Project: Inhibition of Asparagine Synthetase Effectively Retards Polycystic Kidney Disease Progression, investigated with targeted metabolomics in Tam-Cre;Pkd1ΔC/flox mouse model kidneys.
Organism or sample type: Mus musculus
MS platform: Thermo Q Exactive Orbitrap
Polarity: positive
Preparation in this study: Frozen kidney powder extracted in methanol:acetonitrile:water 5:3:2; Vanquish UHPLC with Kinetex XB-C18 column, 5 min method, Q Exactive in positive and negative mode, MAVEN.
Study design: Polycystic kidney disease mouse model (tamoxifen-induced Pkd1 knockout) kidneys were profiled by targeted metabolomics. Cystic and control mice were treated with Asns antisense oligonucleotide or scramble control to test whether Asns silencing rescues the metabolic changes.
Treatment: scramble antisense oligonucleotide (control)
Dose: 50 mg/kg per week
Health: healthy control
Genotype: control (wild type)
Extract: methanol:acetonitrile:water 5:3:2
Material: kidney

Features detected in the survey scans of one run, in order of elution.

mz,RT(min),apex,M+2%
149.023,3.72,9.2e4,-
429.240,3.72,1.2e5,-
146.980,3.73,8.1e5,-
128.118,3.74,1.4e6,-
126.103,3.74,1.1e6,-
393.298,3.74,4.8e5,-
371.316,3.74,1.9e5,-
299.110,3.74,1.6e5,-
127.087,3.74,1.0e5,-
217.105,3.75,1.9e5,-
115.050,3.75,1.9e5,-
110.020,3.75,1.8e6,-
226.951,3.75,1.8e6,-
102.128,3.75,1.3e6,-
748.528,3.75,3.2e5,-
426.218,3.75,1.8e5,-
806.061,3.75,7.2e4,-
74.096,3.76,1.3e6,-
90.977,3.76,1.2e6,-
101.071,3.76,1.0e6,-
243.942,3.76,1.7e5,-
107.967,3.76,1.5e5,-
797.589,3.76,1.3e5,-
821.590,3.76,1.1e5,-
770.510,3.76,1.1e5,-
825.542,3.76,8.7e4,-
122.097,3.76,7.6e4,-
832.583,3.76,1.5e6,-
756.552,3.76,1.3e6,-
158.964,3.76,6.3e5,-
830.568,3.76,6.3e5,-
725.557,3.76,5.1e5,-
774.544,3.76,5.0e5,15
790.573,3.76,4.3e5,-
362.926,3.76,4.0e5,-
88.112,3.76,3.8e5,-
762.507,3.76,3.6e5,-
856.584,3.76,3.6e5,-
224.988,3.76,3.3e5,-
872.538,3.76,2.9e5,-
766.539,3.76,2.9e5,-
294.939,3.76,2.8e5,-
566.322,3.76,2.8e5,-
807.069,3.76,2.7e5,-
808.077,3.76,2.4e5,26
242.925,3.76,2.3e5,-
783.069,3.76,2.1e5,-
752.559,3.76,2.1e5,-
882.560,3.76,2.1e5,-
823.577,3.76,2.0e5,-
900.571,3.76,2.0e5,-
848.537,3.76,2.0e5,-
782.061,3.76,1.9e5,-
850.555,3.76,1.8e5,-
769.562,3.76,1.7e5,-
754.536,3.76,1.6e5,-
87.064,3.76,1.5e5,-
811.578,3.76,1.5e5,-
731.607,3.76,1.5e5,-
744.555,3.76,1.5e5,-
876.573,3.76,1.2e5,-
781.053,3.76,1.1e5,-
87.401,3.76,1.1e5,-
793.053,3.76,1.0e5,-
788.521,3.76,1.0e5,-
746.571,3.76,9.6e4,-
838.629,3.76,9.4e4,-
809.563,3.76,9.4e4,-
104.107,3.76,9.1e4,-
811.070,3.76,8.1e4,-
833.085,3.76,7.5e4,-
748.035,3.76,7.5e4,-
780.552,3.77,1.6e6,-
818.606,3.77,1.4e6,19
834.602,3.77,1.3e6,-
544.340,3.77,1.1e6,-
768.591,3.77,9.2e5,12
840.588,3.77,5.7e5,18
165.113,3.77,5.3e5,-
766.574,3.77,4.8e5,-
816.590,3.77,4.6e5,-
69.045,3.77,4.6e5,-
222.112,3.77,4.3e5,-
289.177,3.77,3.9e5,-
330.204,3.77,3.8e5,-
86.953,3.77,3.6e5,-
88.066,3.77,3.6e5,-
121.966,3.77,3.3e5,-
277.910,3.77,3.2e5,-
345.897,3.77,3.1e5,-
796.526,3.77,2.9e5,-
194.154,3.77,2.8e5,-
249.915,3.77,2.8e5,-
744.591,3.77,2.7e5,-
194.118,3.77,2.5e5,-
413.885,3.77,2.4e5,-
820.526,3.77,2.4e5,-
84.286,3.77,2.3e5,-
854.570,3.77,2.2e5,-
90.067,3.77,2.1e5,-
